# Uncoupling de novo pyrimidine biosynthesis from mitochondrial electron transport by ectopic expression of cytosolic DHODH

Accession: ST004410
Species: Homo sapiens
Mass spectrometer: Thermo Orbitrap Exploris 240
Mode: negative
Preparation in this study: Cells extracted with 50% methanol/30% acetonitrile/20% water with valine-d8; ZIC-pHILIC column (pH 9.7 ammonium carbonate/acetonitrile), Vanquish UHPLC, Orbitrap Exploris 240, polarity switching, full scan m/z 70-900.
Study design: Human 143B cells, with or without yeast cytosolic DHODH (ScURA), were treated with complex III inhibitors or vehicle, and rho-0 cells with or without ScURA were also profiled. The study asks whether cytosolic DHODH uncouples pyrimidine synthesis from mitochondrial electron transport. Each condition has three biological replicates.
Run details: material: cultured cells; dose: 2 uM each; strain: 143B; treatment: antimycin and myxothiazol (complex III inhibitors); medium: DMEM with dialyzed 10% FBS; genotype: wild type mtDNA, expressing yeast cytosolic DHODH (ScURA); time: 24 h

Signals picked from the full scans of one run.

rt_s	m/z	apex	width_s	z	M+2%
24	61.997	6.4e6	6	-	-
29	60.993	4.3e8	7	-	-
30	62.997	5.4e6	12	-	-
31	60.993	4.2e8	4	-	-
34	60.993	4.3e8	6	-	-
38	60.993	4.4e8	5	1	-
40	60.993	4.3e8	4	1	-
44	61.997	5.7e6	4	-	-
47	60.993	4.3e8	9	-	-
50	60.993	4.3e8	4	-	-
50	61.988	8.8e6	4	-	-
51	60.994	8.7e6	4	-	-
55	60.993	4.2e8	7	1	1
62	61.997	6.7e6	7	-	-
63	60.993	4.5e8	11	1	1
65	547.266	7.0e6	9	1	7
65	533.250	2.5e6	10	1	-
66	473.282	4.3e6	7	1	6
66	519.234	2.7e6	13	1	-
67	486.189	6.1e6	14	1	9
70	60.993	4.3e8	7	-	-
71	311.169	1.2e7	15	1	5
71	339.199	6.6e6	18	-	-
71	326.188	2.4e6	15	1	-
72	283.264	2.0e7	22	1	-
72	62.997	5.6e6	12	-	-
73	60.993	4.3e8	4	-	-
74	325.184	1.1e7	18	-	-
74	297.153	5.3e6	14	1	-
75	255.233	7.1e7	19	1	1
75	281.249	6.1e6	17	1	-
75	250.145	4.0e6	13	1	-
76	60.993	4.2e8	7	-	-
76	277.181	1.4e7	11	1	2
76	227.202	4.8e6	12	1	-
76	248.080	2.2e6	13	2	-
77	199.170	2.2e6	11	1	-
78	293.176	7.0e6	9	1	-
80	60.993	4.1e8	7	-	-
80	192.049	2.2e6	3	-	-
